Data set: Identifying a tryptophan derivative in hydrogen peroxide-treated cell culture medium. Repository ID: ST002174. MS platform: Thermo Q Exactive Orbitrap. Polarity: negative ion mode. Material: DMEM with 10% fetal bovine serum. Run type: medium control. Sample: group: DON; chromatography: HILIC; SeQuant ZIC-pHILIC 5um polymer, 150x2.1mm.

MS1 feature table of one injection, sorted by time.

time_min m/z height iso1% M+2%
0.13 130.086 3.3e6 5 -
0.13 91.039 1.9e6 - -
0.13 157.122 1.8e6 - -
0.13 255.233 1.5e6 15 -
0.13 116.071 1.4e6 4 -
0.13 88.039 8.6e5 - -
0.13 331.000 7.7e5 - -
0.13 102.055 7.4e5 - -
0.13 134.046 7.3e5 - -
0.13 80.964 6.9e5 - -
0.13 161.045 6.6e5 - -
0.13 137.103 6.6e5 - -
0.13 231.006 6.0e5 - -
0.13 179.055 6.0e5 - -
0.13 283.264 5.7e5 19 -
0.13 112.051 3.6e5 - -
0.13 199.170 3.5e5 12 -
0.13 122.084 3.1e5 - -
0.13 281.249 2.6e5 - -
0.13 164.071 2.6e5 - -
0.13 227.201 2.6e5 - -
0.15 115.075 2.2e6 - -
0.15 73.028 1.9e6 2 -
0.15 143.107 1.5e6 8 -
0.15 87.044 1.1e6 - -
0.15 129.091 1.0e6 6 17
0.15 215.009 7.3e5 10 -
0.15 219.175 5.4e5 16 -
0.21 93.000 4.5e5 - -
0.33 121.028 4.0e5 - -
0.47 106.059 2.5e5 - -
0.57 83.024 4.4e6 2 -
0.57 68.013 6.6e5 - -
0.59 107.024 5.0e5 - -
0.59 106.020 3.8e5 - -
0.61 132.056 4.0e6 - -
0.61 134.035 9.8e5 - -
0.61 108.019 7.0e5 5 -
0.61 184.062 3.7e5 - -
0.61 135.067 3.6e5 - -
0.61 108.056 3.3e5 14 -
0.64 145.051 3.2e6 7 -
0.64 133.051 2.0e6 - -
0.64 82.040 1.8e6 - -
0.64 186.078 1.4e6 - -
0.64 81.045 8.5e5 - -
0.64 111.055 6.4e5 - -
0.64 146.071 5.9e5 8 -
0.64 173.082 5.9e5 - -
0.64 202.073 4.2e5 12 -
0.64 165.077 3.9e5 7 -
0.64 162.078 3.8e5 8 -
0.64 225.089 3.8e5 - -
0.64 216.089 3.7e5 11 -
0.64 210.078 3.0e5 - -
0.64 119.060 2.7e5 - -
0.66 109.040 4.3e6 5 -
0.66 91.029 2.3e6 - -
0.66 163.062 2.0e6 - -
0.66 92.024 1.9e6 - -
0.66 121.051 1.6e6 5 -
0.66 136.051 1.5e6 - -
0.66 120.056 1.5e6 - -
0.66 148.051 1.4e6 - -
0.66 110.035 1.4e6 - -
0.66 171.067 1.3e6 - -
0.66 157.051 1.3e6 - -
0.66 150.066 1.2e6 7 -
0.66 105.045 1.1e6 - -
0.66 118.040 1.0e6 - -
0.66 124.051 9.9e5 - -
0.66 138.066 8.6e5 - -
0.66 175.062 7.9e5 - -
0.66 177.077 7.3e5 - -
0.66 149.046 7.0e5 9 -
0.66 189.077 6.1e5 - -
0.66 95.024 5.1e5 - -
0.66 107.024 5.1e5 - -
0.66 161.082 4.0e5 - -
0.66 174.078 3.3e5 - -
0.66 160.062 3.3e5 - -
0.66 183.067 2.6e5 18 14
0.66 135.030 2.5e5 - -
0.68 159.067 1.2e6 8 -
0.68 144.056 5.1e5 - -
0.68 200.093 3.7e5 - -
0.68 121.040 3.6e5 - -
0.68 185.083 2.7e5 - -
0.84 82.029 4.2e5 - -
0.84 84.019 3.2e5 - -
0.89 106.060 3.7e5 - -
1.04 161.046 3.7e5 - -
1.04 116.024 3.3e5 - -
1.04 212.094 2.8e5 - -
1.04 117.020 2.6e5 - -
1.06 130.040 1.1e6 - -
1.06 147.067 1.0e6 8 6
1.06 162.066 6.6e5 - -
1.06 198.078 6.0e5 - -
1.06 134.071 5.2e5 - -
1.06 106.059 4.0e5 6 -
1.06 106.020 3.8e5 - -
1.06 187.062 3.2e5 - -
1.06 164.082 2.7e5 - -
1.08 97.040 3.9e5 - -
1.32 107.043 1.9e6 - -
1.32 123.055 1.0e6 - -
1.32 108.038 5.6e5 - -
1.32 96.056 4.0e5 - -
1.32 106.020 4.0e5 - -
1.32 158.046 3.8e5 - -
1.43 106.059 3.6e5 - -
1.50 107.024 4.8e5 - -
1.53 106.020 3.6e5 - -
1.61 106.060 3.8e5 - -
1.68 106.020 3.0e5 - -
2.11 106.060 2.8e5 - -
2.13 106.020 3.4e5 - -
2.15 82.028 2.7e5 - -
2.31 106.059 3.4e5 - -
2.59 213.089 4.9e5 11 -
2.59 106.060 3.9e5 - -
2.61 106.040 3.9e7 - -
2.61 107.035 1.6e7 - -
2.61 172.062 6.3e5 - -
2.61 190.073 5.7e5 8 9
2.61 82.029 4.8e5 - -
2.61 165.040 3.2e5 - -
2.61 204.088 3.1e5 - -
2.61 191.093 2.6e5 - -
2.61 133.059 2.6e5 - -
2.61 239.059 2.5e5 - -
2.65 485.283 1.1e6 30 6
2.65 273.127 8.2e5 30 -
2.65 106.020 4.0e5 - -
2.68 325.184 3.4e7 18 4
2.68 339.200 1.7e7 19 4
2.68 387.185 4.0e5 19 -
2.72 311.169 3.6e7 17 4
2.72 297.153 1.5e7 16 4
2.72 283.264 1.2e7 18 1
2.72 265.148 1.8e6 12 3
2.72 327.233 5.9e5 25 -
2.72 323.169 4.8e5 22 -
2.72 339.233 4.3e5 23 -
2.72 269.249 3.4e5 22 -
2.72 329.249 3.3e5 23 -
2.72 337.184 3.3e5 21 -
2.72 373.169 3.0e5 - -
2.72 305.249 2.5e5 21 -
2.75 255.233 2.6e7 16 1
2.75 281.249 6.4e6 18 -
2.75 279.233 4.9e6 18 -
2.75 305.176 1.9e6 18 -
2.75 447.135 9.1e5 23 -
2.75 277.217 5.3e5 19 -
2.75 297.244 5.1e5 18 -
2.75 309.153 4.7e5 22 -
2.75 295.137 3.7e5 - -
2.75 301.217 3.1e5 23 -
2.79 227.201 5.3e6 15 -
2.79 253.217 1.6e6 19 -
2.79 326.307 1.0e6 21 -
2.79 374.245 6.8e5 21 -
2.79 277.145 6.1e5 17 -
2.79 241.217 3.4e5 - -
2.85 293.176 1.7e7 17 1
2.85 299.202 3.6e6 19 2
2.85 303.233 2.0e6 20 -
2.85 298.275 1.7e6 18 -
2.85 257.176 1.7e6 15 -
2.85 236.105 1.1e6 9 -
2.85 221.154 8.6e5 13 -
2.85 295.228 7.2e5 21 -
2.85 248.080 5.0e5 30 -
2.85 385.166 4.7e5 18 -
2.85 269.212 2.9e5 - -
2.85 220.146 2.8e5 - -
2.85 295.155 2.6e5 - -
2.85 271.228 2.5e5 - -
2.88 199.170 2.2e6 11 -
2.88 309.171 5.8e5 19 -
2.88 265.108 4.1e5 17 -
2.88 185.154 3.3e5 - -
2.91 219.175 3.4e5 19 -
2.94 171.138 1.8e6 8 -
2.94 215.970 4.7e5 - -
2.97 298.145 3.6e5 - -
2.97 106.060 3.5e5 - -
3.00 157.122 4.6e6 9 -
3.00 329.191 2.5e5 18 -
3.06 556.327 6.6e5 29 5
3.06 165.040 4.5e5 - -
3.06 584.359 4.2e5 - -
3.06 223.181 3.0e5 - -
3.06 227.122 2.8e5 18 -
3.08 221.082 3.7e5 - -
3.11 143.107 1.6e6 7 -
3.11 305.118 1.1e6 18 -
3.18 182.009 1.2e6 5 -
